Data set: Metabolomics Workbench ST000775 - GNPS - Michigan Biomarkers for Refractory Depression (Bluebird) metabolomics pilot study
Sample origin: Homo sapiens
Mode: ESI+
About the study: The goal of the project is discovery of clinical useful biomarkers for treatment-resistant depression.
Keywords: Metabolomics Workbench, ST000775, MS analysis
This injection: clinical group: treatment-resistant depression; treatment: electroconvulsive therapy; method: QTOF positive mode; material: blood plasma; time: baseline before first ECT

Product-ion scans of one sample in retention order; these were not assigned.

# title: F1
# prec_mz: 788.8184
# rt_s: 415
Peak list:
{86.0981, 0.034}
{125.0009, 0.083}
{184.0740, 1.000}
{185.0767, 0.525}
{186.0783, 0.303}
{786.0788, 0.157}
END

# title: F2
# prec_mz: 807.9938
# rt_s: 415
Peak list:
{184.0735, 0.436}
{185.0771, 0.056}
{625.5186, 0.045}
{749.5089, 0.058}
{786.5986, 0.796}
{787.6027, 1.000}
{788.6050, 0.386}
END

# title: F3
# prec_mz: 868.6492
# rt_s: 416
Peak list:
{184.0731, 0.117}
{810.5987, 1.000}
{868.6502, 0.189}
END

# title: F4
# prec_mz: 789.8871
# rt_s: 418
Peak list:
{125.0006, 0.031}
{184.0744, 1.000}
{185.0773, 0.452}
{186.0788, 0.331}
{187.0814, 0.044}
{786.5986, 0.042}
{787.0755, 0.076}
{787.6034, 0.036}
END

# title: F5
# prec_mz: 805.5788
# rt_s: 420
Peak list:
{184.0753, 0.096}
{185.0811, 0.032}
{502.3280, 0.091}
{506.3606, 0.070}
{663.4362, 0.051}
{746.4730, 0.027}
{746.5206, 0.044}
{765.4895, 0.038}
{786.6093, 0.028}
{805.5723, 1.000}
END

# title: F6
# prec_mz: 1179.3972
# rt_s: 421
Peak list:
{184.0732, 0.050}
{774.6044, 0.036}
{775.6177, 0.034}
{786.5979, 1.000}
{787.5994, 0.149}
{794.6097, 0.034}
{808.5834, 0.061}
END

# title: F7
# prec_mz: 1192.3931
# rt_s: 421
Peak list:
{786.5997, 1.000}
{787.6027, 0.425}
{788.6070, 0.172}
{808.5706, 0.414}
{809.5897, 0.170}
{810.5774, 0.144}
{810.6069, 0.145}
{811.5944, 0.167}
{812.5902, 0.179}
{812.6207, 0.113}
END

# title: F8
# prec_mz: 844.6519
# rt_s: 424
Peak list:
{184.0740, 0.119}
{786.5959, 1.000}
{844.6457, 0.193}
END

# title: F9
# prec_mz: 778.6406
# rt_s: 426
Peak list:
{184.0729, 0.195}
{637.5518, 0.183}
{720.5872, 1.000}
END

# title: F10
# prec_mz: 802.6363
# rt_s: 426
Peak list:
{184.0737, 0.251}
{744.5875, 1.000}
{774.6009, 0.032}
{802.6273, 0.798}
END

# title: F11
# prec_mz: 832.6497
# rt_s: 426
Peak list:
{184.0733, 0.156}
{649.5156, 0.076}
{773.5074, 0.095}
{774.5983, 1.000}
END

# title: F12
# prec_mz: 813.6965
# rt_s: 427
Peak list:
{125.0008, 0.065}
{184.0742, 1.000}
{185.0769, 0.373}
{525.3733, 0.031}
{811.0071, 0.189}
END

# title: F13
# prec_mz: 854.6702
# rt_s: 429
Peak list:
{184.0729, 0.113}
{796.6155, 1.000}
{854.6599, 0.197}
END

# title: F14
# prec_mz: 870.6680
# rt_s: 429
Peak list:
{184.0742, 0.102}
{812.6100, 1.000}
{870.6628, 0.151}
END

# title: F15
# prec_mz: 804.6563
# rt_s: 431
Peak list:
{184.0738, 0.140}
{253.0900, 0.032}
{746.6037, 1.000}
{804.6530, 0.179}
END

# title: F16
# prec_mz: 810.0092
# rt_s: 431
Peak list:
{184.0737, 1.000}
{626.5447, 0.058}
{750.5168, 0.051}
{750.5746, 0.047}
{785.6440, 0.034}
END

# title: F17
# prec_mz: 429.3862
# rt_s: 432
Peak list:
{149.0983, 0.119}
{162.9477, 0.162}
{163.1134, 0.135}
{165.0927, 1.000}
{177.0979, 0.102}
{191.1113, 0.121}
{383.3302, 0.152}
{390.2914, 0.180}
{399.2988, 0.625}
{399.7935, 0.095}
END

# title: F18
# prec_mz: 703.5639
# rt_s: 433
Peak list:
{184.0741, 0.334}
{313.2758, 0.111}
{314.2758, 0.115}
{339.2885, 0.769}
{340.2912, 1.000}
{364.2600, 0.347}
{365.2646, 0.291}
{390.2817, 0.056}
{391.2806, 0.071}
{562.5271, 0.491}
END

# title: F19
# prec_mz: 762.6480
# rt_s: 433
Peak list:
{125.0015, 0.068}
{184.0748, 1.000}
{184.9643, 0.042}
{185.0764, 0.032}
{510.3529, 0.042}
{760.1526, 0.138}
END

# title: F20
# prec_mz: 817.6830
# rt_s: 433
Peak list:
{184.0741, 0.411}
{465.3445, 0.093}
{758.5161, 0.084}
{759.5556, 0.055}
{759.6321, 1.000}
{799.6683, 0.032}
{817.6743, 0.728}
END

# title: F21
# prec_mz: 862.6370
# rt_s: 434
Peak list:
{184.0742, 0.126}
{762.5634, 0.010}
{762.6056, 0.026}
{763.5432, 0.013}
{763.5988, 0.212}
{803.5349, 0.014}
{804.6343, 0.016}
{822.6326, 0.011}
{859.8182, 0.008}
{862.6247, 1.000}
END

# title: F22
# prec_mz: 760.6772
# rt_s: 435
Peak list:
{125.0003, 0.033}
{184.0740, 1.000}
{185.0768, 0.217}
{742.6196, 0.066}
{758.1956, 0.050}
END

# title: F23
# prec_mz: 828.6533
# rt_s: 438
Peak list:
{184.0731, 0.161}
{770.5981, 1.000}
END

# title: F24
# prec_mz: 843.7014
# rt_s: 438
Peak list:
{184.0730, 0.190}
{785.6467, 1.000}
{843.6948, 0.154}
END

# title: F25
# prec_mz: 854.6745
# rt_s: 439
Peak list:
{184.0730, 0.110}
{796.6158, 1.000}
{854.6645, 0.149}
END

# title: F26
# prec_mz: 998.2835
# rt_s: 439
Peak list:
{281.0479, 0.053}
{341.0191, 0.072}
{355.0689, 0.234}
{371.0986, 0.200}
{429.0865, 0.160}
{445.1166, 0.116}
{503.1028, 0.059}
{963.2288, 0.059}
{963.2604, 0.053}
{998.2817, 1.000}
END

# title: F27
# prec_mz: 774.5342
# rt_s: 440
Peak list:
{184.0729, 1.000}
{185.0769, 0.173}
{186.0761, 0.045}
{463.2247, 0.043}
{633.5134, 0.157}
{731.4866, 0.467}
{774.5292, 0.083}
END

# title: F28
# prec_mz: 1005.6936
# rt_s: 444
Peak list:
{184.0733, 0.127}
{811.5898, 0.054}
{811.6663, 1.000}
{1005.6895, 0.249}
END

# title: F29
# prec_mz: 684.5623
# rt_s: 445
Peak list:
{295.2411, 0.048}
{313.2532, 0.094}
{337.2723, 0.285}
{363.2962, 0.037}
{387.2867, 0.239}
{495.4344, 0.055}
{643.2745, 0.049}
{649.5126, 0.381}
{667.5294, 0.596}
{684.5526, 1.000}
END

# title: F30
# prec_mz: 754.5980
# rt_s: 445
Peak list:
{337.2726, 0.114}
{362.2762, 0.035}
{418.3050, 0.061}
{613.5513, 1.000}
END

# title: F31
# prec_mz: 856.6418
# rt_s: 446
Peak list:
{184.0731, 0.146}
{796.6328, 0.011}
{797.6210, 0.013}
{798.6290, 0.331}
{856.6390, 1.000}
END

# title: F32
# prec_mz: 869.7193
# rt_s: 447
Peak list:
{184.0732, 0.169}
{811.6614, 1.000}
END

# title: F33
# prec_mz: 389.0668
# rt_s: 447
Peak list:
{116.9686, 0.277}
{134.9798, 0.043}
{195.0366, 1.000}
{371.0542, 0.181}
END

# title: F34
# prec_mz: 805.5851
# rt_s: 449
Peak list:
{184.0744, 1.000}
{361.2745, 0.045}
{444.3236, 0.041}
{445.3204, 0.047}
{746.5978, 0.067}
{747.6082, 0.285}
{789.6155, 0.042}
{796.6242, 0.042}
{799.6710, 0.051}
{805.5830, 0.501}
END

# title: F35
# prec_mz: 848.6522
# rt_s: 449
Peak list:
{184.0745, 0.162}
{789.6105, 0.024}
{790.6212, 0.169}
{845.9269, 0.009}
{848.6506, 1.000}
END

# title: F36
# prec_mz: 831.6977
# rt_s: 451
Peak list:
{184.0739, 0.350}
{773.6484, 0.607}
{831.6893, 1.000}
END

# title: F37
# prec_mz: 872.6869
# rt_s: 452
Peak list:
{184.0736, 0.110}
{814.6268, 1.000}
END

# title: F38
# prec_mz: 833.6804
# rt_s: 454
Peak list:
{184.0737, 0.259}
{185.0776, 0.073}
{639.4930, 0.066}
{650.5786, 0.571}
{774.5720, 1.000}
{775.6491, 0.749}
END

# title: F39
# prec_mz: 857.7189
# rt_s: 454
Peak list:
{184.0736, 0.171}
{799.6625, 1.000}
{857.7113, 0.144}
END

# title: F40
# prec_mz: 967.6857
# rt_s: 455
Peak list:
{184.0741, 0.134}
{773.6450, 1.000}
{967.6750, 0.247}
END

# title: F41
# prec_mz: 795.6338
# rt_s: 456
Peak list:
{184.0730, 0.029}
{612.5629, 0.116}
{736.5543, 0.244}
{795.6246, 1.000}
END

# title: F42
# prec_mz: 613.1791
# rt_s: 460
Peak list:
{314.2772, 0.197}
{338.2812, 0.163}
{339.2827, 0.219}
{340.2814, 0.146}
{356.0675, 0.144}
{358.0720, 0.243}
{448.9971, 0.304}
{577.5219, 0.214}
{578.5129, 0.971}
{613.1817, 1.000}
END

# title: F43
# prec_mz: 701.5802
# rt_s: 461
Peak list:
{59.0631, 0.150}
{59.0836, 0.005}
{184.0740, 0.040}
{184.0895, 0.006}
{441.3213, 0.019}
{538.5377, 0.011}
{684.5723, 0.012}
{701.5764, 1.000}
END

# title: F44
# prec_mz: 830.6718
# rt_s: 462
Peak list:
{184.0731, 0.189}
{650.6418, 0.044}
{668.6429, 0.103}
{772.6143, 1.000}
{830.6713, 0.636}
END

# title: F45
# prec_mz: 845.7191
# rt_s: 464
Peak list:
{184.0742, 0.217}
{787.6647, 1.000}
{845.7180, 0.154}
END

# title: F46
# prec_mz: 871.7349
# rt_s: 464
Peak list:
{184.0744, 0.188}
{813.6808, 1.000}
{871.7358, 0.128}
END

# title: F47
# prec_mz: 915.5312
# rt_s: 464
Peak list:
{184.0756, 0.140}
{195.0386, 0.139}
{253.0897, 0.369}
{721.5060, 1.000}
{787.6622, 0.079}
{795.6921, 0.074}
{813.6954, 0.102}
{835.6574, 0.195}
{836.6204, 0.163}
{857.4614, 0.093}
END

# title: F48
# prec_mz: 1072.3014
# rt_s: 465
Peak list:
{281.0494, 0.080}
{341.0167, 0.092}
{355.0708, 0.337}
{371.1049, 0.330}
{429.0851, 0.123}
{445.1227, 0.128}
{503.1076, 0.100}
{1037.2281, 0.129}
{1037.2826, 0.153}
{1072.2914, 1.000}
END

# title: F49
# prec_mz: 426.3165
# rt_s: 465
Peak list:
{162.9477, 0.221}
{180.9545, 0.027}
{184.0753, 0.038}
{222.0214, 0.060}
{240.0262, 0.021}
{264.2696, 0.179}
{285.1890, 0.022}
{404.3233, 0.039}
{417.3132, 0.208}
{426.3200, 1.000}
END

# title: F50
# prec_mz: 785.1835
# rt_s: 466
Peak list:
{184.0745, 1.000}
{185.0805, 0.035}
{644.5940, 0.063}
{750.5708, 0.106}
{760.5757, 0.068}
{774.6306, 0.046}
{782.6072, 0.031}
END

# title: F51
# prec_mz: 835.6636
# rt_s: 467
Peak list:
{652.5963, 0.144}
{776.5875, 0.259}
{832.9836, 0.011}
{835.6592, 1.000}
END

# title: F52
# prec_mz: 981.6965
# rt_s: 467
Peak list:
{184.0742, 0.146}
{787.6667, 1.000}
{981.6946, 0.231}
END

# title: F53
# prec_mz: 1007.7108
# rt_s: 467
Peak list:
{184.0741, 0.128}
{813.6797, 1.000}
{1007.7060, 0.188}
END

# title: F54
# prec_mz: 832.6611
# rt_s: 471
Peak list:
{184.0739, 0.078}
{612.6056, 0.039}
{630.6132, 0.046}
{649.5120, 0.023}
{652.6262, 0.027}
{670.6317, 0.070}
{691.6014, 0.065}
{774.6303, 0.373}
{803.1157, 0.028}
{832.6538, 1.000}
END

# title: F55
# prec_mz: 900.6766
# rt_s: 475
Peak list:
{184.0738, 0.114}
{813.6882, 0.010}
{841.5987, 0.017}
{842.6616, 0.116}
{897.7903, 0.005}
{900.6806, 1.000}
END

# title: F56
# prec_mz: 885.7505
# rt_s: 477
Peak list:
{184.0735, 0.141}
{827.6906, 1.000}
{885.7380, 0.163}
END

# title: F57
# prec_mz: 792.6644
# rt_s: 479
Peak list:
{184.0721, 0.068}
{185.0761, 0.014}
{264.2682, 0.123}
{607.5508, 0.015}
{612.6115, 0.038}
{614.6205, 0.014}
{630.6142, 0.014}
{651.5255, 0.019}
{734.5569, 0.037}
{792.6650, 1.000}
END

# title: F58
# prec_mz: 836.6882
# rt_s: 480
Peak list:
{184.0721, 0.088}
{652.5994, 0.077}
{653.6002, 0.592}
{776.5963, 0.094}
{777.5923, 1.000}
{823.6627, 0.060}
END

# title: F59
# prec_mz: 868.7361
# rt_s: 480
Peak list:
{184.0736, 0.296}
{630.6215, 0.040}
{792.6488, 0.032}
{808.6895, 0.079}
{810.5978, 1.000}
END

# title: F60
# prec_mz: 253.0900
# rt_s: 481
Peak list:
{59.0638, 0.386}
{116.9690, 0.688}
{134.9790, 0.051}
{195.0375, 1.000}
{253.0920, 0.097}
END

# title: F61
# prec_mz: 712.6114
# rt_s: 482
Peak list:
{118.0880, 0.041}
{367.3139, 0.038}
{411.3141, 0.055}
{439.3377, 0.388}
{453.3544, 0.101}
{467.3703, 0.210}
{523.4703, 0.249}
{537.4671, 0.054}
{537.4874, 0.050}
{712.6044, 1.000}
END

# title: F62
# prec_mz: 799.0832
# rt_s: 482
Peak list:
{184.0734, 0.548}
{217.0190, 0.728}
{278.2821, 0.076}
{411.0452, 1.000}
{587.0443, 0.058}
{605.0601, 0.118}
{605.0843, 0.156}
{618.6197, 0.106}
{780.6602, 0.159}
{781.6816, 0.086}
END

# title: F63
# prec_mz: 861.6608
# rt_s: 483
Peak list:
{184.0735, 0.174}
{185.0743, 0.036}
{667.5272, 0.036}
{802.6055, 0.063}
{802.6807, 0.117}
{803.6909, 1.000}
{823.6707, 0.032}
END

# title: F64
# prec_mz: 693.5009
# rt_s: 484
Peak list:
{236.2402, 0.017}
{295.1922, 0.040}
{321.2101, 0.210}
{339.2246, 0.038}
{377.2393, 0.059}
{558.5330, 0.015}
{576.5732, 0.090}
{594.5710, 0.028}
{633.4758, 0.292}
{693.5111, 1.000}
END

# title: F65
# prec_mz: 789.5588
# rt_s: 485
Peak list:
{116.9682, 0.050}
{184.0736, 0.324}
{185.0764, 0.041}
{195.0361, 1.000}
END

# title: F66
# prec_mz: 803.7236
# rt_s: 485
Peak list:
{184.0738, 1.000}
{185.0768, 0.304}
{186.0772, 0.108}
{785.6752, 0.064}
{801.1095, 0.039}
END

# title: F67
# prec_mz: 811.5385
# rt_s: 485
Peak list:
{184.0733, 0.268}
{217.0177, 0.458}
{262.2531, 0.116}
{263.2575, 0.070}
{613.6116, 0.130}
{617.5107, 1.000}
{630.6193, 0.059}
{631.6176, 0.371}
{649.6227, 0.033}
{793.6689, 0.993}
END

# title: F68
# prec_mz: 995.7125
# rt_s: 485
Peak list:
{184.0742, 0.136}
{801.6818, 1.000}
{995.7117, 0.234}
END

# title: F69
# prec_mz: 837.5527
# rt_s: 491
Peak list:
{217.0184, 0.233}
{643.5266, 1.000}
{654.6129, 0.322}
{778.6027, 0.715}
{837.5480, 0.230}
END

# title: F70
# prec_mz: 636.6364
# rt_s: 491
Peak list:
{59.0629, 0.212}
{250.2585, 0.032}
{264.2682, 0.182}
{282.2817, 0.032}
{337.2757, 0.140}
{339.2914, 0.115}
{601.5214, 0.305}
{618.6126, 0.339}
{619.5404, 0.041}
{636.6386, 1.000}
END

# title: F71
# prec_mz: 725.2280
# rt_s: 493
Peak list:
{59.0633, 0.192}
{427.0136, 0.560}
{445.0246, 0.112}
{603.0292, 0.295}
{621.0324, 1.000}
{643.5283, 0.391}
{643.5569, 0.155}
{665.0151, 0.134}
{665.5065, 0.113}
{725.2238, 0.625}
END

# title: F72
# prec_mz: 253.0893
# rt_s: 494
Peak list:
{59.0633, 0.465}
{116.9687, 0.702}
{134.9778, 0.075}
{195.0364, 1.000}
{253.0888, 0.110}
END

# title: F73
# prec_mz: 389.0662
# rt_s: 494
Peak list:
{116.9688, 0.292}
{134.9788, 0.038}
{195.0361, 1.000}
{371.0537, 0.209}
{389.0658, 0.069}
END

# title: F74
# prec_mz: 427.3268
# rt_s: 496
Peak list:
{162.9473, 0.138}
{184.0758, 0.024}
{222.0220, 0.035}
{240.0285, 0.026}
{264.2672, 0.081}
{308.2102, 0.022}
{344.9843, 0.025}
{376.3987, 0.035}
{418.3188, 0.220}
{427.3276, 1.000}
END

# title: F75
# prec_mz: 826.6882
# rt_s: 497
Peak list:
{184.0732, 0.301}
{654.6155, 0.177}
{778.6036, 0.337}
{779.6102, 0.045}
{815.6974, 1.000}
{816.6912, 0.132}
END

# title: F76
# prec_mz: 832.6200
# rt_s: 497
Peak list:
{184.0728, 0.038}
{385.2733, 0.204}
{448.3516, 0.113}
{649.5037, 0.018}
{691.6040, 0.068}
{773.5154, 0.022}
{774.5827, 0.022}
{774.6270, 0.025}
{814.6958, 0.020}
{832.6120, 1.000}
END

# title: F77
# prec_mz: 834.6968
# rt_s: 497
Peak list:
{184.0734, 0.583}
{361.2735, 0.989}
{474.3705, 0.909}
{518.8640, 0.277}
{614.6188, 0.823}
{632.6353, 1.000}
{693.6122, 0.658}
{776.6503, 0.924}
{794.5573, 0.257}
{805.1310, 0.920}
END

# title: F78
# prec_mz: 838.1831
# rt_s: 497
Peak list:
{654.6127, 0.616}
{655.6167, 0.422}
{778.6050, 1.000}
{779.6084, 0.955}
{838.1801, 0.158}
END

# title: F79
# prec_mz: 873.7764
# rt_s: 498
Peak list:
{184.0737, 0.177}
{815.6949, 1.000}
END

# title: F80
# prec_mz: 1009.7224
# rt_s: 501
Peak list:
{184.0733, 0.125}
{815.6976, 1.000}
{1009.7244, 0.259}
END

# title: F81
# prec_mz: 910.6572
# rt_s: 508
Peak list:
{184.0731, 0.058}
{492.3689, 0.145}
{850.6059, 0.042}
{850.6423, 0.022}
{852.6830, 0.592}
{910.6700, 1.000}
END

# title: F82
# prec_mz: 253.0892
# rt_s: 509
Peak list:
{59.0634, 0.449}
{116.9687, 0.735}
{134.9790, 0.071}
{195.0363, 1.000}
{253.0895, 0.118}
END

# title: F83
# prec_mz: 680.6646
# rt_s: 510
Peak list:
{59.0636, 0.237}
{264.2681, 0.021}
{495.2641, 0.027}
{551.3307, 0.032}
{604.6003, 0.074}
{607.3926, 0.044}
{622.6125, 0.020}
{662.6422, 0.022}
{663.4513, 0.121}
{680.6628, 1.000}
END

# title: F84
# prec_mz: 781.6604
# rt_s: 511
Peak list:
{282.2783, 0.165}
{361.2701, 0.066}
{385.2790, 0.082}
{630.6160, 0.159}
{661.5051, 0.074}
{721.5790, 1.000}
{722.4836, 0.155}
{746.6126, 0.091}
{764.5182, 0.140}
{781.6528, 0.899}
END

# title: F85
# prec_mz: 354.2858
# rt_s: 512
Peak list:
{59.0525, 0.086}
{87.0496, 0.080}
{103.0760, 0.449}
{148.8866, 0.053}
{163.1311, 0.061}
{175.1317, 0.229}
{233.9882, 0.053}
{294.0091, 0.067}
{337.2775, 0.096}
{354.2842, 1.000}
END

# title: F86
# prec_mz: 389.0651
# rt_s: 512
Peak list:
{116.9686, 0.286}
{134.9787, 0.044}
{195.0363, 1.000}
{371.0530, 0.219}
{389.0644, 0.081}
END

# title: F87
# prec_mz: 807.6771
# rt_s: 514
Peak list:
{184.0721, 0.182}
{508.4102, 0.062}
{533.4155, 0.085}
{534.4216, 0.067}
{645.5432, 0.058}
{645.5894, 0.070}
{670.6074, 0.106}
{747.5910, 0.359}
{790.6621, 0.065}
{807.6774, 1.000}
END

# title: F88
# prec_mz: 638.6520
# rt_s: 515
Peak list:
{59.0627, 0.081}
{279.1074, 0.038}
{339.2885, 0.558}
{341.3033, 0.040}
{603.5269, 0.728}
{603.5773, 0.119}
{620.6233, 0.182}
{621.3084, 0.218}
{621.5515, 0.073}
{638.6434, 1.000}
END

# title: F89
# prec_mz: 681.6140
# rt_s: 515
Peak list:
{59.0631, 0.817}
{495.2582, 0.083}
{496.2692, 0.183}
{552.3250, 0.175}
{605.6013, 0.229}
{608.3934, 0.255}
{621.0447, 0.076}
{623.6127, 0.058}
{664.4558, 1.000}
{664.5495, 0.070}
END

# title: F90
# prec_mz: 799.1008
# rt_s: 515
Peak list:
{217.0180, 0.578}
{393.0400, 0.039}
{411.0463, 1.000}
{587.0623, 0.086}
{605.0754, 0.286}
{799.1067, 0.143}
END

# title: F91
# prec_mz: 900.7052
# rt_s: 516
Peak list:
{59.0635, 0.054}
{195.0352, 0.232}
{253.0885, 1.000}
{706.6811, 0.258}
{717.6149, 0.046}
{717.6341, 0.047}
{840.6931, 0.032}
{841.5956, 0.310}
{841.6299, 0.141}
{842.6456, 0.074}
END

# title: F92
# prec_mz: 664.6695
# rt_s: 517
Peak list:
{59.0635, 0.157}
{278.2837, 0.028}
{279.2880, 0.031}
{339.2881, 0.034}
{365.3065, 0.027}
{606.6226, 0.027}
{629.5345, 0.036}
{629.5563, 0.026}
{646.6401, 0.161}
{664.6683, 1.000}
END

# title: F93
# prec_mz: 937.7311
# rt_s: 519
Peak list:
{59.0627, 0.020}
{184.0635, 0.016}
{852.6960, 0.101}
{877.5524, 0.014}
{877.6006, 0.016}
{877.7315, 0.012}
{879.6982, 0.112}
{893.6270, 0.012}
{934.7287, 0.036}
{937.7323, 1.000}
END

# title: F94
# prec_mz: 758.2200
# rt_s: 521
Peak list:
{147.0668, 0.023}
{184.0735, 0.140}
{221.0847, 0.028}
{281.0516, 0.163}
{341.0190, 0.087}
{355.0691, 0.067}
{415.0386, 0.057}
{429.0854, 0.073}
{503.1049, 0.117}
{758.2175, 1.000}
END

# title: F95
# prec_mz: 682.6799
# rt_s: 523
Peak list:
{59.0628, 0.125}
{264.2650, 0.029}
{497.2567, 0.033}
{553.3289, 0.025}
{609.3954, 0.074}
{619.6022, 0.034}
{637.6565, 0.029}
{647.5831, 0.028}
{665.4706, 0.145}
{682.6807, 1.000}
END

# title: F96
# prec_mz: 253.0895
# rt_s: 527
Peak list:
{59.0633, 0.443}
{88.9374, 0.032}
{114.9531, 0.030}
{116.9687, 0.778}
{134.9783, 0.069}
{195.0363, 1.000}
{253.0895, 0.113}
END

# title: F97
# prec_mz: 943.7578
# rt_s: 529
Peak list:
{59.0625, 0.021}
{839.5388, 0.010}
{861.6771, 0.011}
{880.5933, 0.032}
{880.6276, 0.065}
{883.4199, 0.011}
{883.5686, 0.027}
{883.6523, 0.012}
{885.7002, 0.022}
{943.7603, 1.000}
END

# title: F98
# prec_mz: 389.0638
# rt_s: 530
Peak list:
{116.9685, 0.273}
{134.9794, 0.043}
{195.0365, 1.000}
{371.0560, 0.218}
{389.0661, 0.065}
END

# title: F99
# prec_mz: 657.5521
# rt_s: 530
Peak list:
{310.0465, 0.150}
{356.2878, 0.132}
{383.3133, 0.883}
{384.3205, 1.000}
{411.3466, 0.187}
{412.3446, 0.193}
{439.3752, 0.138}
{440.3819, 0.244}
{551.5013, 0.145}
{552.5035, 0.652}
END

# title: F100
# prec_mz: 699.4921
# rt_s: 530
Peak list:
{147.1195, 0.015}
{369.3532, 0.159}
{370.3538, 0.250}
{371.3643, 0.032}
{579.5334, 0.254}
{601.5170, 0.210}
{646.5568, 0.032}
{664.5729, 0.020}
{682.6098, 0.013}
{699.4843, 1.000}
END
